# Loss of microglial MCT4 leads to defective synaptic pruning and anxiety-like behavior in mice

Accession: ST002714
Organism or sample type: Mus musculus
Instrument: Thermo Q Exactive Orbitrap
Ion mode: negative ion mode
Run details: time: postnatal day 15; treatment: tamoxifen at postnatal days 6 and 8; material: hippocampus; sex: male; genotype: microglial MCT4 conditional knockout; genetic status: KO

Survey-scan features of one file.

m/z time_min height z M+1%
267.073 0.70 7.4e6 1 11
129.018 0.70 4.0e6 1 5
99.007 0.70 3.8e6 1 4
173.008 0.70 3.7e6 1 6
111.007 0.70 2.4e6 1 5
112.987 0.70 2.1e6 1 4
243.062 0.70 2.1e6 1 9
142.997 0.70 1.8e6 1 5
71.012 0.70 1.6e6 1 3
180.065 0.70 1.5e6 - -
226.996 0.70 1.5e6 1 7
116.070 0.70 1.3e6 1 6
151.025 0.70 1.2e6 1 5
316.034 0.70 1.0e6 1 9
111.018 0.70 9.5e5 1 5
85.028 0.70 8.6e5 - -
233.030 0.70 7.1e5 1 7
304.078 0.70 6.5e5 - -
145.013 0.70 6.5e5 1 4
242.078 0.70 5.6e5 1 8
136.033 0.70 5.2e5 - -
148.042 0.70 5.2e5 - -
83.012 0.70 4.7e5 - -
147.029 0.70 3.8e5 1 6
121.028 0.70 3.3e5 1 8
270.986 0.70 3.1e5 - -
322.089 0.70 2.9e5 1 12
219.014 0.70 2.7e5 - -
398.142 0.70 2.4e5 - -
75.007 0.70 2.3e5 - -
383.046 0.70 2.3e5 - -
101.023 0.70 2.1e5 - -
441.089 0.70 2.1e5 - -
282.084 0.70 2.0e5 - -
237.024 0.70 1.8e5 - -
337.089 0.70 1.8e5 - -
190.053 0.70 1.4e5 - -
131.070 0.70 1.4e5 - -
136.027 0.70 1.4e5 - -
115.002 0.70 1.4e5 - -
303.083 0.70 1.3e5 - -
535.153 0.70 1.3e5 - -
208.985 0.70 1.3e5 - -
73.028 0.70 1.2e5 - -
288.996 0.70 1.2e5 - -
251.040 0.70 1.1e5 - -
177.039 0.70 1.1e5 - -
365.049 0.70 1.1e5 - -
124.986 0.70 1.1e5 - -
130.086 0.70 1.6e6 1 6
205.034 0.70 2.9e5 - -
241.011 0.70 1.3e5 - -
94.979 0.72 7.8e5 - -
152.043 0.72 1.1e5 - -
71.012 0.72 5.5e5 - -
96.968 0.73 1.9e6 - -
134.893 0.73 2.5e5 - -
174.991 0.74 2.2e5 1 4
132.981 0.74 1.5e5 - -
90.970 0.74 1.2e5 - -
160.976 0.74 1.2e5 - -
141.015 0.75 6.7e5 - -
202.986 0.75 2.3e5 1 5
145.097 0.76 6.1e5 1 7
162.959 0.76 2.1e5 - -
100.984 0.76 1.7e5 - -
84.989 0.76 3.6e5 - -
166.993 0.76 1.8e5 - -
232.965 0.76 1.3e5 - -
190.954 0.76 1.2e5 - -
204.970 0.76 1.1e5 - -
176.983 0.76 1.1e5 - -
112.984 0.77 1.1e6 - -
99.005 0.77 9.0e5 - -
181.008 0.77 3.4e5 1 5
113.021 0.77 1.9e5 - -
262.955 0.77 1.8e5 - -
248.939 0.77 1.5e5 - -
246.981 0.77 1.3e5 - -
128.979 0.77 1.1e5 - -
278.986 0.78 1.5e5 - -
360.989 0.78 1.3e5 - -
263.012 0.78 1.2e5 - -
346.974 0.78 1.1e5 - -
196.982 0.78 1.7e5 - -
141.015 0.79 1.9e7 1 4
127.000 0.79 5.6e6 1 3
209.004 0.79 3.5e5 1 5
291.007 0.79 2.6e5 1 7
292.966 0.79 1.3e5 - -
227.101 0.79 1.3e5 1 8
320.997 0.80 1.1e6 1 9
223.019 0.80 1.1e6 1 5
305.023 0.80 5.4e5 1 9
306.981 0.80 4.9e5 1 8
403.000 0.80 4.3e5 1 11
388.984 0.80 2.4e5 1 12
376.963 0.80 1.9e5 1 10
486.961 0.80 1.7e5 1 11
294.960 0.80 1.5e5 1 7
485.003 0.80 1.2e5 - -
387.026 0.80 1.2e5 1 12
474.940 0.80 1.1e5 1 15
418.974 0.80 7.7e5 1 10
404.958 0.80 4.0e5 1 12
500.977 0.80 2.7e5 1 15
502.935 0.80 2.1e5 1 11
598.954 0.80 1.7e5 1 15
584.938 0.80 1.3e5 1 14
390.942 0.80 1.2e5 1 11
582.980 0.80 1.1e5 1 14
141.015 0.81 1.7e7 1 5
336.971 0.81 1.1e6 1 10
238.993 0.81 1.0e6 1 6
434.947 0.81 6.0e5 1 12
322.955 0.81 4.7e5 1 7
224.978 0.81 3.8e5 1 6
516.950 0.81 3.2e5 1 15
532.924 0.81 2.3e5 1 13
614.928 0.81 1.6e5 1 18
518.909 0.81 1.6e5 1 10
600.912 0.81 1.2e5 1 17
308.939 0.81 1.2e5 - -
406.916 0.81 1.1e5 - -
156.990 0.82 1.1e7 1 4
142.974 0.82 2.7e6 1 3
352.945 0.82 5.9e5 1 12
254.968 0.82 3.9e5 1 5
420.932 0.82 3.8e5 1 9
338.929 0.82 2.5e5 1 8
450.922 0.82 2.2e5 1 14
240.952 0.82 1.5e5 - -
392.937 0.82 1.5e5 1 11
436.906 0.82 1.2e5 - -
158.969 0.83 2.5e5 - -
378.921 0.83 1.1e5 - -
135.030 0.84 9.1e5 1 5
114.979 0.84 3.7e5 - -
180.066 0.84 1.3e5 - -
128.958 0.84 7.1e5 1 2
173.103 0.84 1.3e5 - -
243.062 0.85 1.8e5 1 10
144.953 0.85 1.8e5 - -
84.989 0.85 1.7e5 - -
130.086 0.86 6.8e5 1 6
100.963 0.86 2.3e5 - -
116.958 0.87 1.3e5 - -
83.023 0.90 5.5e5 - -
267.073 0.96 1.9e6 1 10
155.000 0.96 2.1e5 - -
83.023 0.99 6.3e5 - -
83.023 1.06 6.5e5 - -
94.979 1.07 8.6e5 - -
132.981 1.07 1.6e5 1 2
116.927 1.12 9.0e5 - -
155.000 1.12 2.3e5 - -
164.070 1.13 4.5e5 - -
109.039 1.13 1.3e5 - -
97.039 1.13 1.3e5 1 5
90.970 1.13 1.2e5 - -
160.976 1.14 3.3e5 - -
194.905 1.14 1.5e5 - -
118.965 1.14 1.3e5 - -
116.927 1.15 8.7e5 - -
155.000 1.15 2.3e5 - -
94.979 1.19 8.8e5 - -
116.927 1.19 8.5e5 - -
83.023 1.19 6.7e5 - -
164.070 1.19 5.3e5 1 10
155.000 1.19 2.2e5 - -
134.893 1.19 1.3e5 - -
98.023 1.19 1.1e5 - -
94.979 1.22 8.0e5 - -
94.979 1.31 8.7e5 - -
116.927 1.31 8.5e5 - -
83.023 1.31 6.2e5 - -
155.000 1.36 2.1e5 - -
155.000 1.43 2.1e5 - -
132.980 1.43 1.4e5 - -
132.981 1.46 1.5e5 - -
155.000 1.53 2.1e5 - -
83.023 1.55 5.2e5 - -
187.009 1.55 1.5e5 - -
174.991 1.59 2.9e5 - -
201.025 1.59 2.0e5 - -
132.981 1.59 1.4e5 - -
160.976 1.63 3.8e5 - -
146.960 1.63 2.6e5 1 2
174.955 1.70 5.3e5 1 2
134.046 1.70 2.1e5 - -
203.082 1.70 1.2e6 1 11
213.963 1.70 8.9e5 - -
106.040 1.70 2.3e5 1 5
115.075 1.71 5.3e5 1 6
207.011 1.71 1.4e5 - -
168.988 1.72 6.2e5 - -
212.979 1.72 3.3e5 - -
213.015 1.72 1.7e5 - -
149.060 1.73 2.3e5 - -
171.102 1.73 1.9e5 1 9
